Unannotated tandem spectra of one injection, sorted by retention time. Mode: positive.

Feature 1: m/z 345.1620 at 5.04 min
{"mz": [109.102,120.081,123.085,133.112,154.069,159.079,159.087,162.035,175.073,184.137,187.115,205.115,205.134,213.181,246.145,264.158,305.140,327.208],
 "h": [4551,4196,3716,4405,4061,3598,5699,4266,4266,3646,3991,3786,10000,4475,6444,5150,8963,5435]}

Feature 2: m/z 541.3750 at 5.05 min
{"mz": [93.063,114.092,158.037,184.134,209.157,228.162,279.209,297.214,297.225,322.251,340.260,341.245,341.268,358.281,506.311,523.385,523.403,524.380],
 "h": [995,6753,1109,1088,1272,9468,2251,1191,1230,1191,2244,10000,1158,1011,1321,1434,1385,4177]}

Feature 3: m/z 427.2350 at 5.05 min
{"mz": [114.092,123.089,175.114,176.163,181.085,223.148,256.094,265.107,293.175,351.215,369.134,385.194,387.134,391.242,392.244,409.257,410.202,410.260],
 "h": [10000,6004,7914,8731,6640,6366,7077,5818,8913,8731,5911,6822,5911,8002,7184,7914,5911,6106]}

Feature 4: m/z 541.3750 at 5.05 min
{"mz": [114.093,154.131,174.165,209.168,228.159,228.179,245.184,340.259,341.244,342.240,358.284,359.279,362.187,410.298,410.318,523.312,523.373,524.385],
 "h": [6270,1362,1289,1435,10000,2540,2738,2033,9598,1727,1602,2725,1215,1860,1344,1215,3556,2062]}

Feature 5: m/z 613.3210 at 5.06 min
{"mz": [104.113,149.094,203.115,297.170,322.127,343.169,350.168,365.200,389.077,397.314,405.696,414.179,443.186,482.250,511.105,529.332,569.356,595.325],
 "h": [7001,7836,7168,9339,9172,6336,9833,7836,6503,6503,10000,6834,6169,6834,6169,9339,6336,8003]}

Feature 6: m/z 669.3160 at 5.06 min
{"mz": [135.086,162.055,241.086,266.186,280.159,373.151,430.841,441.113,441.207,464.226,515.247,522.290,591.260,597.344,623.446,652.357,652.402,664.896],
 "h": [3306,2983,3870,3386,2661,3226,10000,2741,4030,5564,3548,5806,3627,2661,2903,2983,3306,3386]}

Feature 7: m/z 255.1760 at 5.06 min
{"mz": [69.078,83.088,91.066,93.071,100.110,110.099,111.048,111.079,111.087,114.093,128.106,138.091,139.073,148.013,181.042,209.120,210.179,226.097],
 "h": [1309,3032,1992,1912,2050,9365,3181,2007,1570,2021,1367,10000,3091,1427,1456,1516,1487,2323]}

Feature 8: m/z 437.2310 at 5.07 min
{"mz": [112.115,114.091,123.084,193.086,218.132,222.110,232.171,246.094,255.197,265.094,279.122,287.107,293.144,342.249,351.784,387.181,393.197,397.192],
 "h": [7179,6838,5298,4870,5384,5896,4870,7694,6497,4616,4786,10000,5639,6069,4870,8543,6578,4957]}

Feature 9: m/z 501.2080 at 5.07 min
{"mz": [101.060,133.090,135.081,223.071,223.157,241.077,330.178,352.144,370.135,388.147,389.148,389.162,417.970,430.176,472.226,483.221,484.320,492.236],
 "h": [408,408,409,416,491,932,491,625,425,10000,1160,628,574,416,574,858,550,550]}

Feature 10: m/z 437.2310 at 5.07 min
{"mz": [149.032,158.094,186.098,195.099,197.186,244.094,249.150,254.207,287.111,294.194,310.190,333.140,349.163,379.008,397.158,419.255,420.233,427.787],
 "h": [3881,4424,3571,3492,3571,3727,5222,6753,7296,3959,4889,3648,4657,4270,10000,6130,5122,4345]}

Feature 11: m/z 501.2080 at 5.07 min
{"mz": [189.134,191.161,219.153,241.086,246.156,265.119,301.153,309.192,360.152,369.158,377.142,388.148,388.781,389.160,441.214,457.408,461.182,484.225],
 "h": [557,619,678,1876,536,681,536,567,660,577,536,10000,784,742,588,588,567,918]}

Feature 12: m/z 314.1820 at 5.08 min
{"mz": [109.073,114.095,124.088,135.094,138.092,138.098,155.091,172.113,187.114,212.128,217.118,227.157,232.136,233.135,233.155,237.159,242.118,296.211],
 "h": [2606,2208,1694,2574,7274,3361,1727,2882,3226,1628,1921,2215,10000,2182,2092,2443,1693,2736]}

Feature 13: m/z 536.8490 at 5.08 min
{"mz": [114.088,135.123,148.086,207.069,228.161,293.186,324.141,351.241,351.758,355.240,407.782,407.799,408.280,408.796,465.322,474.351,515.774,519.330],
 "h": [4189,3814,4065,3438,5754,5064,4812,10000,5014,4377,3502,4106,6691,8378,3313,3626,3313,3688]}

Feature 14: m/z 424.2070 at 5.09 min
{"mz": [121.104,133.107,135.082,192.158,210.155,219.086,246.151,275.112,276.200,277.174,288.693,290.079,293.139,303.214,332.125,349.202,380.261,424.211],
 "h": [4218,3924,2711,3054,3489,2909,3924,3634,2617,3562,4218,3344,2860,2762,2956,2909,6252,10000]}

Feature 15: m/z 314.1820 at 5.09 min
{"mz": [109.100,114.098,120.085,121.068,134.065,138.091,138.099,152.065,182.177,197.111,207.116,217.106,217.120,220.169,232.125,232.137,232.160,299.189],
 "h": [1276,2369,1003,1823,1044,1641,1833,978,1260,1575,1906,1792,1714,1210,1887,10000,1260,2321]}

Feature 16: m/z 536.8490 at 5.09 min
{"mz": [114.089,114.096,224.131,228.163,277.170,286.215,299.239,351.251,407.789,408.289,408.792,417.156,464.340,464.833,477.250,491.278,520.180,528.368],
 "h": [5186,5086,3587,5048,2935,3559,2827,4766,6797,10000,5545,5655,2708,7677,3819,2827,3315,3370]}

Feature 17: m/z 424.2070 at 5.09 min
{"mz": [99.011,114.093,148.118,149.131,153.092,159.106,161.133,187.026,197.084,204.130,256.176,294.257,325.121,342.173,349.184,364.201,366.167,406.226],
 "h": [2356,10000,1955,3067,2178,2045,2712,2312,2134,2401,2045,2579,2222,2089,2001,2933,1911,3734]}

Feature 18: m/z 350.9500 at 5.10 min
{"mz": [114.087,114.093,114.101,135.093,137.097,170.116,175.115,196.132,199.111,207.108,209.173,222.016,237.104,293.145,311.175,311.185,322.260,333.236],
 "h": [4756,4103,2982,3429,1850,2773,1939,2297,2982,1908,3399,1969,2117,2058,3126,10000,3429,1998]}

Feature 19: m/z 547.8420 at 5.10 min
{"mz": [96.082,123.084,133.063,171.067,213.136,302.180,373.248,384.169,387.142,391.999,394.214,401.188,414.279,481.147,488.185,530.264,531.318,539.367],
 "h": [5274,5606,4726,5386,6924,5274,8245,6375,7690,5386,5054,4726,8354,4726,4834,10000,5054,5386]}

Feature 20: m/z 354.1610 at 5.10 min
{"mz": [67.057,105.072,109.067,109.102,123.084,150.029,150.137,211.051,213.200,267.102,272.127,296.148,297.094,308.154,319.094,336.259,337.251,354.159],
 "h": [2764,3317,2915,3518,3116,2665,2965,2665,4724,2713,2965,8496,2713,4390,4423,3467,5028,10000]}

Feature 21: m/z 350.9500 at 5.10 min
{"mz": [114.091,114.097,125.107,135.116,148.120,155.134,161.096,179.076,196.170,210.147,213.158,220.187,239.220,270.105,293.138,309.259,311.181,311.195],
 "h": [10000,4071,1836,1895,4750,1952,1895,1661,2593,3002,2389,2623,1603,1720,2768,2389,5479,3527]}

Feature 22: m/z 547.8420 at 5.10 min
{"mz": [114.089,124.119,209.159,216.136,244.130,247.189,264.172,299.159,366.246,373.203,387.883,396.818,420.725,456.243,512.312,530.310,531.281,540.248],
 "h": [2316,1971,1921,3055,2217,1921,2316,2217,10000,2415,2808,4681,2611,2857,3696,2411,2119,2167]}

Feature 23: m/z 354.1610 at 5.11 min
{"mz": [100.119,107.087,111.061,115.078,128.112,137.071,149.103,166.122,213.107,239.123,246.083,261.112,278.129,281.126,296.147,323.121,336.261,337.176],
 "h": [4791,6725,3949,3949,5379,5967,3783,3783,7566,5126,6725,4285,4006,5462,8338,4285,5695,10000]}

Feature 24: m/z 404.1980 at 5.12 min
{"mz": [96.084,178.116,188.111,189.097,206.115,209.124,238.145,249.119,252.159,253.155,262.147,266.140,280.159,312.178,326.201,347.147,387.176,387.193],
 "h": [707,729,722,825,886,908,2128,1277,10000,686,3884,3469,1327,610,712,595,1466,1191]}

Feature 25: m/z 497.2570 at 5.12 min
{"mz": [114.091,135.084,148.123,153.091,180.112,233.127,241.189,243.978,255.167,258.225,328.206,394.209,434.261,437.001,461.278,461.313,479.285,497.261],
 "h": [2481,1959,1712,1648,1519,1809,1842,1616,1551,1971,2618,1777,1551,2585,1971,1842,2262,10000]}

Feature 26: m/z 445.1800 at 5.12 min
{"mz": [135.082,155.041,164.108,222.158,246.168,267.150,270.070,285.144,304.169,347.130,357.272,364.224,374.258,427.218,428.163,428.179,428.202,428.255],
 "h": [5351,4268,3504,3694,3248,7388,3314,3504,5732,3314,3314,4905,10000,3035,3983,3058,3694,3885]}

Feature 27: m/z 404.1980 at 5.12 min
{"mz": [114.093,178.134,206.122,209.117,221.117,238.146,252.153,252.165,262.144,262.160,266.139,280.156,316.125,326.206,340.179,347.147,387.177,387.205],
 "h": [1271,1439,2400,2101,2402,2050,10000,8589,4207,1405,8877,2749,1137,1109,1235,1246,3921,2344]}

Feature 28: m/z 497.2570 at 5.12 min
{"mz": [100.121,114.088,166.089,197.095,210.152,226.158,265.112,276.731,308.113,331.761,358.269,392.116,394.155,439.223,470.235,480.349,489.276,497.254],
 "h": [2806,3519,2489,2411,3400,2451,2806,2768,2135,3400,2095,2095,2372,3045,2687,4151,2095,10000]}

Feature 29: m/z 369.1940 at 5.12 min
{"mz": [79.065,93.072,107.058,114.091,114.097,121.099,123.119,148.120,196.171,207.071,225.096,241.140,245.124,256.108,265.139,293.112,309.165,369.192],
 "h": [5639,4937,5028,3258,3447,4355,2396,3240,3993,2537,2262,2490,2302,2396,2443,2396,2913,10000]}

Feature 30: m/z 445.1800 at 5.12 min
{"mz": [95.089,170.048,178.042,180.020,210.150,224.151,263.180,272.147,295.175,315.052,316.197,330.223,336.227,341.236,383.276,384.223,387.143,409.273],
 "h": [10000,4298,4212,3949,4737,5000,4355,5353,3949,4737,5439,4125,5303,6846,4125,5792,4737,4371]}

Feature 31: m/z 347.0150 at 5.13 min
{"mz": [123.103,149.023,149.033,207.072,221.131,230.058,231.149,231.176,247.181,265.110,271.175,289.192,290.198,307.146,307.155,307.169,329.163,329.221],
 "h": [1727,10000,4314,2822,2481,2433,5816,1800,5564,1716,1947,3869,3167,2257,6929,1857,1898,4086]}

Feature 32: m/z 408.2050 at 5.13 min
{"mz": [95.057,114.095,135.078,135.086,170.059,180.095,189.095,201.130,204.979,204.990,224.099,246.123,263.026,333.203,341.277,351.182,368.143,391.219],
 "h": [5852,3816,5661,8475,6334,3914,4743,3882,10000,8953,5278,3574,4898,4770,4070,4581,3753,6044]}

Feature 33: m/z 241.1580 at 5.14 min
{"mz": [79.055,79.062,81.047,81.069,82.075,91.058,97.068,98.101,129.069,151.883,159.094,160.096,160.116,195.078,195.123,225.099,226.068,226.156],
 "h": [877,896,762,1334,724,724,934,2230,879,781,10000,1144,1449,1029,762,724,1144,1086]}

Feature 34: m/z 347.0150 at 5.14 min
{"mz": [149.026,161.105,173.144,207.064,207.076,229.042,229.052,230.158,231.150,247.180,265.159,271.173,289.186,289.200,290.191,306.137,307.154,329.219],
 "h": [10000,2585,1737,3467,1902,1624,2593,1716,4443,5850,1592,1675,2158,1796,1781,1688,7729,1613]}

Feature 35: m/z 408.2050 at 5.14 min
{"mz": [135.077,135.084,149.030,162.110,204.981,207.070,226.166,232.218,233.139,267.081,303.128,305.192,333.204,351.191,362.182,391.174,391.205,408.211],
 "h": [2687,2335,2053,1871,10000,2175,1637,1637,1806,1637,1663,1559,1879,3819,1896,1845,1923,3015]}

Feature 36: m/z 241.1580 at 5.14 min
{"mz": [81.051,95.085,98.098,107.046,123.011,130.084,132.082,140.042,153.076,159.088,159.096,160.089,160.099,165.066,199.051,199.129,223.049,226.077],
 "h": [1084,1161,1727,1084,1213,1110,929,1032,1238,6079,10000,1130,2211,1032,980,1290,980,2349]}

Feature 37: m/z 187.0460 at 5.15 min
{"mz": [91.052,91.057,115.055,115.063,116.060,128.064,129.074,131.049,131.056,141.068,144.057,144.084,145.081,145.091,147.005,159.047,171.055,172.092],
 "h": [1119,1860,10000,2162,2303,2180,1488,1836,2683,1390,1287,975,1888,1488,1100,1035,1619,996]}

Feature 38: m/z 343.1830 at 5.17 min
{"mz": [79.059,119.081,123.085,137.136,147.082,163.113,165.094,170.117,180.174,193.090,195.081,203.141,205.122,205.135,208.173,211.108,233.119,343.180],
 "h": [2520,2417,3489,3818,3491,2937,10000,2374,2781,6411,2961,2399,4102,2646,2688,2839,3157,2078]}

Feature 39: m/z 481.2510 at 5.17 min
{"mz": [95.058,112.113,144.069,199.162,220.946,227.062,273.175,282.127,301.063,352.252,359.269,361.204,387.206,408.770,421.250,423.237,445.265,463.268],
 "h": [3702,2703,2498,2585,3433,2585,3343,2720,2854,4414,4191,2987,3120,2408,2363,10000,3566,8803]}

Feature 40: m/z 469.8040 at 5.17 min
{"mz": [114.094,205.189,209.169,212.174,229.163,245.188,268.217,268.725,304.136,324.753,325.261,341.249,342.229,393.245,408.293,409.191,435.334,451.319],
 "h": [10000,1499,1855,3253,2616,1414,2142,2712,1728,3380,1855,1829,2007,1448,1423,1474,2134,1474]}

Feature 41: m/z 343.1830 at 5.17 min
{"mz": [107.089,114.097,120.066,123.088,124.117,137.135,147.081,148.090,163.111,165.094,180.173,193.087,203.146,205.123,208.175,211.097,262.153,302.219],
 "h": [3729,2421,2210,2138,2327,6797,3232,2115,2826,10000,3128,4609,2210,2162,2915,2257,2451,2447]}

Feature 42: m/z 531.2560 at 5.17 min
{"mz": [98.094,112.114,120.081,135.082,195.122,196.174,208.139,237.151,289.194,300.049,341.188,376.239,401.287,409.146,473.243,513.282,514.296,522.371],
 "h": [4414,5688,5590,4806,4806,4509,4216,10000,5198,4315,4117,4707,4216,5296,9513,6080,5715,5883]}

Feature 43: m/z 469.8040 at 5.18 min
{"mz": [101.070,113.109,114.088,114.097,123.082,156.055,196.173,210.152,268.216,269.212,322.254,324.755,331.743,343.318,397.339,439.368,452.306,453.290],
 "h": [4607,3528,10000,9538,2338,2544,2312,4958,8164,3202,4637,8944,2462,2338,3406,4061,3584,3077]}

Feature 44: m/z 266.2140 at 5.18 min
{"mz": [81.067,83.086,83.092,105.070,107.086,121.107,123.114,123.120,124.117,126.128,126.138,149.130,150.026,166.166,237.138,248.235,248.249,249.241],
 "h": [606,3946,2358,701,1336,1343,696,1904,1631,3874,819,889,795,1568,941,10000,5324,2625]}

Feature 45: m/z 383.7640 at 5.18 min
{"mz": [114.094,116.106,148.121,155.129,166.124,182.159,196.175,206.130,210.141,210.152,227.178,243.143,257.104,265.145,276.737,283.251,349.210,366.198],
 "h": [10000,1174,1191,1510,2164,1560,1896,1443,1141,1846,1343,1896,1091,1393,1241,1482,1510,1385]}

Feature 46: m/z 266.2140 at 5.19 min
{"mz": [83.087,84.092,107.086,119.088,121.072,121.104,123.113,123.121,124.107,126.125,126.134,133.102,163.133,166.164,231.155,248.239,249.238,252.113],
 "h": [3647,400,786,722,477,348,721,729,352,1672,1877,355,400,715,335,10000,1727,341]}

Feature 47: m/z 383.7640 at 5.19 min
{"mz": [81.069,95.093,96.087,114.093,129.071,139.120,155.132,166.130,182.157,196.165,207.075,209.166,210.150,213.198,216.149,255.098,301.128,326.286],
 "h": [847,979,924,10000,671,792,1111,704,1056,1387,924,1815,2686,737,946,759,1023,712]}

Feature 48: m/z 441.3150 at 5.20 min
{"mz": [149.024,168.145,170.154,198.147,198.158,210.147,210.159,227.185,228.161,228.170,244.212,268.219,333.274,370.260,392.688,424.262,424.300,435.823],
 "h": [3299,6031,5086,7396,3366,10000,3969,4768,3963,4963,3710,4124,3710,3299,3763,4177,4262,3403]}

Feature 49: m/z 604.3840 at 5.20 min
{"mz": [116.998,177.118,228.162,231.168,240.085,251.149,296.197,323.007,404.281,405.773,441.266,454.072,459.142,497.352,531.308,568.408,586.295,595.401],
 "h": [4422,7476,5475,5790,4316,6737,4316,6423,5263,7476,8735,4631,6840,4631,10000,6423,6949,4595]}

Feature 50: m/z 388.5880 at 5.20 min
{"mz": [112.110,113.062,114.090,126.138,149.096,182.153,196.172,209.169,220.196,220.204,231.179,248.170,259.099,306.680,329.211,347.147,349.173,370.235],
 "h": [1337,1068,10000,1243,1268,1090,2180,1897,1573,1163,1722,1134,1461,1351,1417,1404,2617,1351]}

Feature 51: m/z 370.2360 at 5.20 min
{"mz": [79.052,83.087,86.060,114.092,115.096,128.068,137.060,137.101,147.095,149.023,188.071,188.107,210.149,271.139,284.042,317.153,352.189,370.231],
 "h": [4022,3190,4467,10000,4851,4085,3126,5157,4851,4851,3383,4787,6575,3958,3574,3574,5744,8943]}

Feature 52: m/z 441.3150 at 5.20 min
{"mz": [113.092,114.090,198.148,210.151,210.175,244.210,252.084,281.220,297.253,324.168,345.245,351.124,354.235,358.269,370.261,377.176,383.183,424.190],
 "h": [1855,3835,4844,10000,1918,2837,1887,1981,2201,1981,2610,1887,2013,1981,5273,2264,1855,2539]}

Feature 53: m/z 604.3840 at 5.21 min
{"mz": [114.093,143.076,174.076,215.099,279.063,291.147,300.167,358.135,373.284,379.245,457.223,480.212,498.204,511.134,548.893,587.234,587.356,595.423],
 "h": [4271,3433,5023,3599,6447,5609,4188,5526,3433,3769,4774,4521,4355,3852,4438,6866,10000,3433]}

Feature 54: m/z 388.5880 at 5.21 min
{"mz": [89.060,114.089,114.096,135.084,138.138,196.170,209.168,210.113,213.197,217.104,220.187,224.142,276.727,289.125,333.288,370.211,371.232,372.210],
 "h": [2488,10000,6147,2448,2211,4612,4106,3315,3286,3513,4224,2211,3987,2646,3987,2646,2566,2290]}

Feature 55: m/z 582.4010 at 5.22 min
{"mz": [114.092,211.081,227.179,228.160,322.711,324.754,340.260,341.250,397.795,438.344,453.836,501.882,510.373,510.406,510.895,517.375,565.372,574.798],
 "h": [10000,2096,2881,2925,2225,2045,2251,4094,2561,2174,2174,2744,2407,2869,2244,1829,2045,3054]}

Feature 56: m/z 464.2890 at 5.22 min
{"mz": [107.087,114.090,127.048,135.079,136.083,196.168,205.108,206.015,220.134,221.065,229.050,289.153,296.018,297.229,336.203,361.147,405.231,446.313],
 "h": [2656,3644,2708,9369,2708,2603,2708,3175,2447,7809,3228,3124,2749,10000,2967,2395,2708,4113]}

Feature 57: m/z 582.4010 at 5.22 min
{"mz": [114.092,210.150,223.142,228.161,268.211,388.292,397.304,438.343,453.339,453.364,454.333,510.383,510.881,510.904,552.453,573.415,573.932,574.911],
 "h": [4565,4988,7350,4868,4881,10000,6426,3712,9094,4131,5034,8084,4042,7699,4409,6401,6579,4881]}

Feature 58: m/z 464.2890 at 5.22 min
{"mz": [135.081,135.091,149.061,151.104,164.116,189.038,221.062,250.017,251.094,284.225,293.078,293.210,299.240,342.162,350.187,392.176,392.242,427.804],
 "h": [7458,2053,1879,3347,2782,2406,4773,1729,10000,1917,2895,3046,1768,1768,2143,1729,3270,1917]}

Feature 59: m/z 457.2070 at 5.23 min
{"mz": [101.061,105.077,110.060,114.089,123.084,135.078,163.076,164.044,202.117,237.123,319.083,334.188,347.147,357.294,375.697,389.178,411.237,427.210],
 "h": [6540,8465,5773,9616,10000,8333,5899,7051,7692,8333,5641,9490,6540,7051,6798,6025,9490,7051]}

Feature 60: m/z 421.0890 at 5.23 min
{"mz": [100.115,112.115,114.091,166.121,170.100,207.069,213.211,217.091,229.050,265.101,265.114,290.063,321.085,363.173,363.194,403.171,403.254,404.167],
 "h": [1926,1523,2783,1366,1418,10000,1611,1682,3457,6191,9229,1628,1926,2783,1309,1520,1519,1453]}

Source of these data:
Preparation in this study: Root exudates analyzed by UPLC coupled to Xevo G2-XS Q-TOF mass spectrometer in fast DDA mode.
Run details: run type: pooled QC
Project: CoverCrop RootExudates LCMS/MS DDA
Tags: cover crops
